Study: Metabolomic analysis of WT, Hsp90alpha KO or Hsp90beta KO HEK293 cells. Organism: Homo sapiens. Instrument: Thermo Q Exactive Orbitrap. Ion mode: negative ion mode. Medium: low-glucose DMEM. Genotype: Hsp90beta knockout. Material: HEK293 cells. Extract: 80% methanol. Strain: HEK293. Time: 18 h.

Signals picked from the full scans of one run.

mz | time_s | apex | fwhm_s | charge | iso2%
121.029 | 412 | 5.1e5 | 12 | - | -
152.048 | 412 | 4.2e4 | 11 | - | -
190.051 | 412 | 4.1e4 | 16 | - | -
142.996 | 412 | 3.7e4 | 16 | - | -
219.087 | 412 | 3.3e4 | 18 | - | -
404.091 | 413 | 3.8e4 | 15 | - | -
219.044 | 413 | 3.6e4 | 17 | - | -
114.020 | 414 | 2.7e5 | 20 | - | -
222.097 | 414 | 3.9e4 | 11 | - | -
267.073 | 415 | 1.3e5 | 15 | - | -
133.050 | 415 | 1.1e5 | 13 | - | -
240.085 | 415 | 6.9e4 | 16 | - | -
464.112 | 415 | 4.3e4 | 17 | - | -
269.054 | 415 | 4.0e4 | 16 | - | -
213.026 | 415 | 3.3e4 | 61 | - | -
272.091 | 415 | 3.2e4 | 13 | - | -
218.094 | 416 | 1.8e5 | 16 | - | -
300.094 | 416 | 7.1e4 | 13 | - | -
458.096 | 416 | 6.5e4 | 16 | - | -
517.155 | 416 | 5.2e4 | 12 | - | -
352.048 | 416 | 3.6e4 | 13 | - | -
162.014 | 416 | 3.6e4 | 9 | - | -
334.020 | 416 | 3.4e4 | 15 | - | -
398.073 | 416 | 3.2e4 | 5 | - | -
75.009 | 418 | 4.5e5 | 9 | - | -
459.196 | 418 | 3.7e5 | 10 | 1 | -
303.081 | 418 | 1.8e5 | 11 | - | -
376.092 | 418 | 1.5e5 | 16 | - | -
316.080 | 418 | 1.1e5 | 15 | - | -
322.088 | 418 | 8.1e4 | 12 | - | -
541.199 | 418 | 7.0e4 | 10 | - | -
316.071 | 418 | 5.8e4 | 16 | - | -
360.115 | 418 | 3.3e4 | 11 | - | -
298.043 | 418 | 3.3e4 | 11 | - | -
398.083 | 418 | 3.2e4 | 12 | - | -
276.062 | 419 | 5.1e5 | 15 | 1 | 32
382.109 | 419 | 2.7e5 | 17 | 1 | -
371.179 | 419 | 1.0e5 | 15 | - | -
338.062 | 419 | 5.2e4 | 13 | - | -
431.188 | 419 | 3.7e4 | 15 | - | -
529.168 | 419 | 3.7e4 | 10 | - | -
271.105 | 419 | 3.4e4 | 125 | - | -
358.065 | 420 | 1.0e5 | 15 | - | -
382.096 | 420 | 6.4e4 | 13 | - | -
286.091 | 420 | 4.8e4 | 15 | - | -
535.182 | 420 | 3.6e4 | 9 | - | -
75.009 | 421 | 4.6e5 | 5 | - | -
144.030 | 421 | 4.0e5 | 15 | - | -
130.091 | 421 | 3.6e5 | 17 | - | -
146.082 | 421 | 1.6e5 | 16 | - | -
219.101 | 421 | 1.0e5 | 13 | - | -
86.308 | 421 | 7.7e4 | 16 | - | -
318.028 | 421 | 5.7e4 | 11 | - | -
363.141 | 421 | 5.3e4 | 10 | - | -
119.039 | 421 | 5.2e4 | 22 | - | -
452.170 | 421 | 4.5e4 | 12 | - | -
332.144 | 421 | 3.9e4 | 10 | - | -
328.069 | 423 | 4.0e4 | 15 | - | -
193.096 | 423 | 3.8e4 | 10 | - | -
288.076 | 424 | 3.9e5 | 18 | - | -
343.172 | 424 | 1.1e5 | 12 | 1 | -
365.167 | 424 | 6.8e4 | 9 | - | -
447.166 | 424 | 4.7e4 | 9 | - | -
131.045 | 424 | 3.9e4 | 6 | - | -
334.086 | 424 | 3.5e4 | 9 | - | -
425.175 | 424 | 3.5e4 | 9 | - | -
251.148 | 424 | 3.3e4 | 11 | - | -
130.082 | 425 | 4.2e5 | 16 | - | -
132.091 | 425 | 3.1e5 | 16 | - | -
283.164 | 425 | 3.0e5 | 11 | 1 | -
131.084 | 425 | 2.6e5 | 15 | - | -
130.127 | 425 | 1.2e5 | 10 | - | -
130.095 | 425 | 1.0e5 | 17 | - | -
359.150 | 425 | 8.4e4 | 12 | - | -
441.153 | 425 | 7.9e4 | 12 | - | -
252.083 | 425 | 7.2e4 | 12 | - | -
436.105 | 425 | 5.6e4 | 24 | - | -
264.032 | 425 | 5.4e4 | 13 | - | -
294.093 | 426 | 1.5e5 | 18 | - | -
188.046 | 426 | 1.4e5 | 20 | - | -
354.102 | 426 | 1.3e5 | 41 | - | -
246.066 | 426 | 7.8e4 | 16 | - | -
128.072 | 426 | 7.5e4 | 64 | - | -
190.043 | 426 | 6.2e4 | 17 | - | -
272.099 | 427 | 3.8e5 | 25 | 1 | 12
370.079 | 427 | 1.9e5 | 21 | 1 | -
196.073 | 427 | 7.7e4 | 14 | - | -
346.035 | 427 | 5.9e4 | 17 | - | -
147.066 | 429 | 1.3e5 | 14 | - | -
452.082 | 429 | 6.8e4 | 16 | - | -
330.057 | 429 | 4.5e4 | 14 | - | -
289.080 | 429 | 4.4e4 | 34 | - | -
173.045 | 429 | 3.8e4 | 44 | - | -
174.077 | 429 | 3.3e4 | 14 | - | -
88.040 | 430 | 4.5e5 | 26 | - | -
132.057 | 430 | 2.0e5 | 12 | - | -
133.061 | 430 | 1.3e5 | 12 | - | -
215.065 | 430 | 5.4e4 | 22 | - | -
239.129 | 430 | 4.4e4 | 40 | - | -
142.996 | 430 | 3.4e4 | 20 | - | -
212.054 | 431 | 1.5e5 | 14 | - | -
162.042 | 431 | 4.5e4 | 21 | - | -
149.073 | 431 | 4.2e4 | 11 | - | -
234.036 | 431 | 3.6e4 | 10 | - | -
94.925 | 431 | 3.4e4 | 34 | - | -
185.085 | 432 | 6.7e4 | 14 | - | -
148.007 | 432 | 6.5e4 | 14 | - | -
288.040 | 432 | 5.3e4 | 10 | - | -
167.056 | 432 | 4.6e4 | 14 | - | -
272.062 | 432 | 3.3e4 | 11 | - | -
121.051 | 434 | 2.1e5 | 15 | - | -
188.009 | 434 | 6.3e4 | 12 | - | -
178.978 | 434 | 4.4e4 | 39 | - | -
370.043 | 434 | 3.8e4 | 10 | - | -
294.057 | 434 | 3.6e4 | 12 | - | -
285.026 | 434 | 3.2e4 | 36 | - | -
169.062 | 435 | 1.0e5 | 25 | - | -
223.976 | 435 | 3.7e4 | 11 | - | -
280.978 | 435 | 3.2e4 | 13 | - | -
223.020 | 436 | 2.7e5 | 71 | - | -
248.021 | 436 | 7.6e4 | 11 | - | -
263.012 | 436 | 7.1e4 | 21 | - | -
365.031 | 437 | 8.6e4 | 18 | - | -
359.015 | 437 | 7.2e4 | 43 | - | -
236.992 | 437 | 3.4e4 | 26 | - | -
284.990 | 437 | 3.2e4 | 25 | - | -
299.006 | 439 | 3.2e5 | 57 | 1 | -
144.066 | 439 | 2.2e5 | 34 | - | -
176.981 | 439 | 8.8e4 | 26 | - | -
193.082 | 439 | 7.2e4 | 18 | - | -
463.012 | 439 | 3.7e4 | 11 | - | -
174.992 | 440 | 2.4e5 | 41 | - | -
283.028 | 440 | 2.1e5 | 55 | 1 | -
256.996 | 440 | 6.5e4 | 21 | - | -
272.075 | 440 | 5.8e4 | 11 | - | -
258.984 | 440 | 4.2e4 | 21 | - | -
119.039 | 440 | 4.2e4 | 19 | - | -
356.965 | 440 | 4.0e4 | 19 | - | -
374.992 | 440 | 3.9e4 | 19 | - | -
338.998 | 440 | 3.4e4 | 15 | - | -
248.030 | 440 | 3.2e4 | 9 | - | -
132.982 | 441 | 7.8e4 | 31 | - | -
133.052 | 441 | 4.4e4 | 18 | - | -
173.093 | 441 | 3.2e4 | 14 | - | -
298.160 | 443 | 7.2e4 | 21 | - | -
172.061 | 444 | 1.2e5 | 16 | - | -
297.108 | 444 | 5.8e4 | 43 | - | -
443.075 | 444 | 5.1e4 | 13 | - | -
263.053 | 444 | 4.8e4 | 11 | - | -
307.068 | 445 | 7.3e4 | 15 | - | -
345.094 | 445 | 6.0e4 | 16 | - | -
343.044 | 445 | 5.1e4 | 15 | - | -
288.060 | 445 | 4.5e4 | 14 | - | -
223.082 | 445 | 3.9e4 | 20 | - | -
292.140 | 445 | 3.8e4 | 21 | - | -
361.072 | 446 | 8.7e4 | 18 | - | -
225.064 | 446 | 4.2e4 | 21 | - | -
163.040 | 446 | 4.0e4 | 43 | - | -
199.039 | 448 | 2.1e5 | 13 | - | -
196.028 | 448 | 1.4e5 | 11 | - | -
367.088 | 448 | 1.2e5 | 19 | - | -
429.154 | 448 | 8.0e4 | 11 | - | -
178.018 | 448 | 6.5e4 | 14 | - | -
256.059 | 448 | 6.4e4 | 23 | - | -
216.087 | 448 | 5.2e4 | 19 | - | -
301.059 | 448 | 5.0e4 | 15 | - | -
158.910 | 448 | 3.2e4 | 40 | - | -
348.014 | 448 | 3.2e4 | 18 | - | -
261.041 | 449 | 2.2e5 | 16 | 1 | 29
434.124 | 449 | 4.3e4 | 10 | - | -
454.062 | 449 | 4.1e4 | 19 | - | -
450.101 | 449 | 4.1e4 | 10 | - | -
239.059 | 449 | 4.0e4 | 18 | - | -
187.072 | 449 | 4.0e4 | 31 | - | -
283.078 | 449 | 3.6e4 | 15 | - | -
288.120 | 449 | 3.6e4 | 9 | - | -
532.104 | 449 | 3.5e4 | 9 | - | -
152.057 | 449 | 3.3e4 | 10 | - | -
309.086 | 449 | 3.3e4 | 10 | - | -
206.002 | 450 | 2.5e5 | 14 | - | -
188.036 | 450 | 1.8e5 | 15 | - | -
374.115 | 450 | 1.2e5 | 10 | 1 | -
207.999 | 450 | 8.9e4 | 14 | - | -
100.040 | 450 | 6.7e4 | 18 | - | -
270.039 | 450 | 6.5e4 | 13 | - | -
215.033 | 450 | 5.8e4 | 20 | - | -
216.031 | 450 | 5.7e4 | 13 | - | -
232.026 | 450 | 5.6e4 | 14 | - | -
401.080 | 450 | 3.8e4 | 7 | - | -
266.011 | 450 | 3.5e4 | 14 | - | -
407.172 | 450 | 3.4e4 | 9 | - | -
306.033 | 451 | 3.6e5 | 14 | - | -
319.076 | 451 | 2.4e5 | 10 | - | -
155.002 | 451 | 2.4e5 | 67 | - | -
312.050 | 451 | 1.6e5 | 13 | - | -
233.021 | 451 | 1.5e5 | 15 | - | -
264.022 | 451 | 7.7e4 | 13 | - | -
395.063 | 451 | 7.3e4 | 10 | - | -
477.066 | 451 | 5.8e4 | 10 | - | -
379.085 | 451 | 5.4e4 | 10 | - | -
470.038 | 451 | 4.8e4 | 19 | - | -
281.988 | 451 | 4.4e4 | 18 | - | -
363.991 | 451 | 3.7e4 | 18 | - | -
461.088 | 451 | 3.5e4 | 9 | - | -
75.009 | 453 | 5.3e5 | 40 | - | -
290.055 | 453 | 2.9e5 | 15 | - | -
388.036 | 453 | 1.7e5 | 16 | - | -
372.058 | 453 | 1.4e5 | 15 | 1 | 14
292.052 | 453 | 5.0e4 | 15 | - | -
456.119 | 453 | 4.5e4 | 9 | - | -
246.021 | 453 | 4.1e4 | 14 | - | -
394.052 | 453 | 3.2e4 | 11 | - | -
148.039 | 454 | 6.9e4 | 13 | - | -
150.023 | 454 | 4.8e4 | 10 | - | -
148.052 | 454 | 3.5e4 | 15 | - | -
199.072 | 454 | 3.4e4 | 21 | - | -
219.077 | 455 | 7.2e4 | 13 | - | -
155.035 | 455 | 3.5e4 | 67 | - | -
306.058 | 456 | 1.2e5 | 15 | - | -
152.035 | 456 | 6.5e4 | 38 | - | -
229.048 | 456 | 4.4e4 | 11 | - | -
331.094 | 456 | 3.8e4 | 6 | - | -
218.020 | 458 | 8.9e4 | 11 | - | -
324.067 | 458 | 3.6e4 | 5 | - | -
325.065 | 459 | 1.6e5 | 14 | - | -
242.065 | 459 | 1.6e5 | 11 | - | -
301.021 | 459 | 8.1e4 | 15 | - | -
245.039 | 459 | 5.8e4 | 17 | - | -
318.050 | 459 | 3.8e4 | 11 | - | -
260.057 | 460 | 6.4e4 | 9 | - | -
130.042 | 461 | 1.4e5 | 69 | - | -
192.034 | 461 | 9.7e4 | 10 | - | -
407.068 | 461 | 4.2e4 | 10 | - | -
328.039 | 463 | 7.6e4 | 17 | - | -
157.012 | 463 | 4.9e4 | 19 | - | -
283.068 | 463 | 4.8e4 | 15 | - | -
211.020 | 463 | 3.8e4 | 8 | - | -
97.029 | 463 | 3.3e4 | 33 | - | -
111.009 | 464 | 9.4e4 | 6 | - | -
346.059 | 464 | 5.6e4 | 15 | - | -
187.001 | 464 | 5.0e4 | 22 | - | -
376.070 | 464 | 3.5e4 | 13 | - | -
164.058 | 464 | 3.3e4 | 15 | - | -
329.016 | 465 | 1.4e5 | 24 | - | -
186.992 | 465 | 7.1e4 | 24 | - | -
132.027 | 465 | 6.8e4 | 22 | - | -
300.112 | 465 | 5.4e4 | 14 | - | -
392.047 | 465 | 4.6e4 | 14 | - | -
316.049 | 465 | 4.0e4 | 20 | - | -
92.031 | 467 | 4.0e5 | 14 | - | -
280.034 | 467 | 2.6e5 | 18 | - | -
253.030 | 467 | 1.1e5 | 25 | - | -
359.027 | 467 | 1.0e5 | 19 | - | -
294.067 | 467 | 9.3e4 | 10 | - | -
362.037 | 467 | 8.4e4 | 18 | - | -
313.054 | 467 | 7.5e4 | 9 | - | -
316.062 | 467 | 7.1e4 | 10 | - | -
217.012 | 467 | 6.9e4 | 15 | - | -
283.041 | 467 | 6.2e4 | 10 | - | -
80.830 | 467 | 5.2e4 | 14 | - | -
411.019 | 467 | 4.9e4 | 15 | - | -
248.017 | 467 | 4.9e4 | 10 | - | -
373.060 | 467 | 4.6e4 | 11 | - | -
208.983 | 467 | 4.1e4 | 16 | - | -
219.559 | 468 | 1.9e5 | 8 | - | -
74.025 | 468 | 1.6e5 | 35 | - | -
190.052 | 468 | 1.4e5 | 13 | - | -
208.614 | 468 | 1.2e5 | 8 | - | -
234.046 | 468 | 1.1e5 | 22 | - | -
198.469 | 468 | 9.9e4 | 15 | - | -
274.962 | 468 | 8.6e4 | 27 | - | -
189.047 | 468 | 6.7e4 | 5 | - | -
617.367 | 468 | 5.1e4 | 13 | - | -
297.077 | 468 | 5.1e4 | 9 | - | -
343.049 | 468 | 5.0e4 | 15 | - | -
174.037 | 469 | 4.8e5 | 24 | - | -
179.056 | 469 | 4.2e5 | 13 | - | -
182.066 | 469 | 3.2e5 | 10 | - | -
125.001 | 469 | 2.0e5 | 16 | - | -
250.023 | 469 | 1.9e5 | 24 | - | -
146.983 | 469 | 1.8e5 | 19 | - | -
146.082 | 469 | 1.4e5 | 13 | - | -
307.035 | 469 | 1.1e5 | 11 | - | -
126.998 | 469 | 8.8e4 | 8 | - | -
185.076 | 469 | 8.7e4 | 11 | - | -
98.531 | 469 | 7.3e4 | 14 | - | -
291.057 | 469 | 7.2e4 | 14 | - | -
258.096 | 469 | 6.6e4 | 8 | - | -
463.011 | 469 | 6.2e4 | 14 | - | -
100.047 | 469 | 6.0e4 | 5 | - | -
286.051 | 469 | 5.8e4 | 11 | - | -
168.698 | 469 | 5.8e4 | 5 | - | -
103.639 | 469 | 5.2e4 | 5 | - | -
263.044 | 469 | 5.0e4 | 8 | - | -
395.042 | 469 | 4.4e4 | 11 | - | -
277.024 | 470 | 3.0e5 | 17 | - | -
231.036 | 470 | 2.5e5 | 24 | - | -
207.058 | 470 | 2.3e5 | 13 | - | -
83.431 | 470 | 2.0e5 | 13 | - | -
264.056 | 470 | 1.8e5 | 18 | - | -
143.991 | 470 | 1.7e5 | 16 | - | -
310.044 | 470 | 1.4e5 | 11 | - | -
95.199 | 470 | 1.4e5 | 10 | - | -
219.562 | 470 | 1.4e5 | 9 | - | -
92.011 | 470 | 1.2e5 | 15 | - | -
86.160 | 470 | 1.2e5 | 8 | - | -
71.014 | 470 | 9.6e4 | 19 | - | -
208.618 | 470 | 9.1e4 | 13 | - | -
198.473 | 470 | 8.0e4 | 8 | - | -
93.038 | 470 | 7.4e4 | 14 | - | -
92.040 | 470 | 7.4e4 | 18 | - | -
321.153 | 470 | 6.8e4 | 74 | - | -
152.035 | 470 | 6.6e4 | 8 | - | -
149.993 | 470 | 6.5e4 | 15 | - | -
389.037 | 470 | 6.2e4 | 11 | - | -
457.725 | 470 | 6.1e4 | 5 | - | -
222.936 | 470 | 5.9e4 | 13 | - | -
130.060 | 470 | 5.9e4 | 11 | - | -
356.964 | 470 | 5.0e4 | 19 | - | -
187.042 | 472 | 1.8e5 | 13 | - | -
261.046 | 472 | 1.8e5 | 17 | - | -
381.009 | 472 | 1.4e5 | 23 | - | -
119.947 | 472 | 1.1e5 | 35 | - | -
365.031 | 472 | 8.6e4 | 24 | - | -
171.015 | 472 | 6.8e4 | 23 | - | -
332.026 | 472 | 6.8e4 | 18 | - | -
117.929 | 472 | 6.4e4 | 6 | - | -
193.062 | 472 | 6.3e4 | 6 | - | -
163.015 | 472 | 5.9e4 | 8 | - | -
220.022 | 472 | 5.8e4 | 11 | - | -
189.056 | 472 | 5.3e4 | 8 | - | -
119.030 | 472 | 5.1e4 | 98 | - | -
116.928 | 473 | 3.8e5 | 18 | - | -
134.895 | 473 | 9.6e4 | 11 | - | -
172.031 | 473 | 9.1e4 | 20 | - | -
247.013 | 474 | 4.5e5 | 26 | - | -
219.553 | 474 | 1.5e5 | 8 | - | -
129.017 | 474 | 1.5e5 | 23 | - | -
208.609 | 474 | 9.9e4 | 6 | - | -
198.465 | 474 | 8.2e4 | 10 | - | -
674.743 | 474 | 6.9e4 | 4 | - | -
148.980 | 474 | 6.6e4 | 18 | - | -
256.040 | 474 | 6.4e4 | 11 | - | -
228.049 | 474 | 6.3e4 | 10 | - | -
189.042 | 474 | 5.9e4 | 4 | - | -
193.009 | 474 | 5.5e4 | 13 | - | -
153.056 | 474 | 4.6e4 | 24 | - | -
313.039 | 475 | 1.0e5 | 23 | - | -
130.042 | 477 | 1.3e5 | 5 | - | -
219.548 | 477 | 9.8e4 | 13 | - | -
305.023 | 477 | 8.6e4 | 38 | - | -
208.604 | 477 | 7.0e4 | 6 | - | -
229.083 | 477 | 4.8e4 | 5 | - | -
174.030 | 477 | 4.3e4 | 10 | - | -
231.006 | 477 | 4.0e4 | 15 | - | -
182.046 | 477 | 3.9e4 | 14 | - | -
92.975 | 478 | 3.9e5 | 200 | - | -
149.056 | 478 | 2.0e5 | 13 | - | -
89.030 | 478 | 1.2e5 | 11 | - | -
116.067 | 478 | 1.2e5 | 4 | - | -
116.063 | 478 | 8.1e4 | 4 | - | -
162.023 | 478 | 8.0e4 | 16 | - | -
356.064 | 478 | 7.2e4 | 11 | - | -
107.800 | 478 | 4.5e4 | 6 | - | -
156.965 | 478 | 4.4e4 | 11 | - | -
340.086 | 479 | 7.2e4 | 9 | - | -
304.071 | 479 | 5.1e4 | 10 | - | -
288.094 | 479 | 5.0e4 | 9 | - | -
147.049 | 479 | 5.0e4 | 9 | - | -
172.061 | 479 | 4.5e4 | 10 | - | -
211.020 | 479 | 4.0e4 | 8 | - | -
301.980 | 479 | 3.5e4 | 18 | - | -
258.083 | 480 | 1.5e5 | 12 | - | -
194.955 | 480 | 5.5e4 | 22 | - | -
119.039 | 480 | 4.7e4 | 7 | - | -
169.098 | 480 | 3.8e4 | 7 | - | -
145.014 | 480 | 3.3e4 | 10 | - | -
116.076 | 482 | 2.7e5 | 15 | 1 | 58
228.085 | 482 | 1.0e5 | 11 | - | -
255.132 | 482 | 6.2e4 | 9 | - | -
178.973 | 482 | 6.1e4 | 68 | - | -
119.025 | 482 | 4.5e4 | 9 | - | -
412.006 | 482 | 4.3e4 | 11 | - | -
174.077 | 482 | 4.2e4 | 13 | - | -
116.104 | 482 | 4.1e4 | 9 | - | -
231.095 | 482 | 3.8e4 | 10 | - | -
132.012 | 482 | 3.7e4 | 9 | - | -
134.028 | 482 | 3.5e4 | 9 | - | -
198.075 | 483 | 4.4e5 | 13 | 1 | -
436.051 | 483 | 8.8e4 | 13 | - | -
314.025 | 483 | 5.4e4 | 12 | - | -
286.078 | 483 | 5.2e4 | 11 | - | -
226.070 | 483 | 4.2e4 | 7 | - | -
274.061 | 484 | 1.8e5 | 15 | - | -
330.004 | 484 | 6.7e4 | 13 | - | -
491.093 | 484 | 5.7e4 | 7 | - | -
280.078 | 484 | 5.3e4 | 17 | - | -
360.065 | 484 | 3.4e4 | 6 | - | -
138.056 | 484 | 3.2e4 | 15 | - | -
354.048 | 485 | 2.3e5 | 12 | - | -
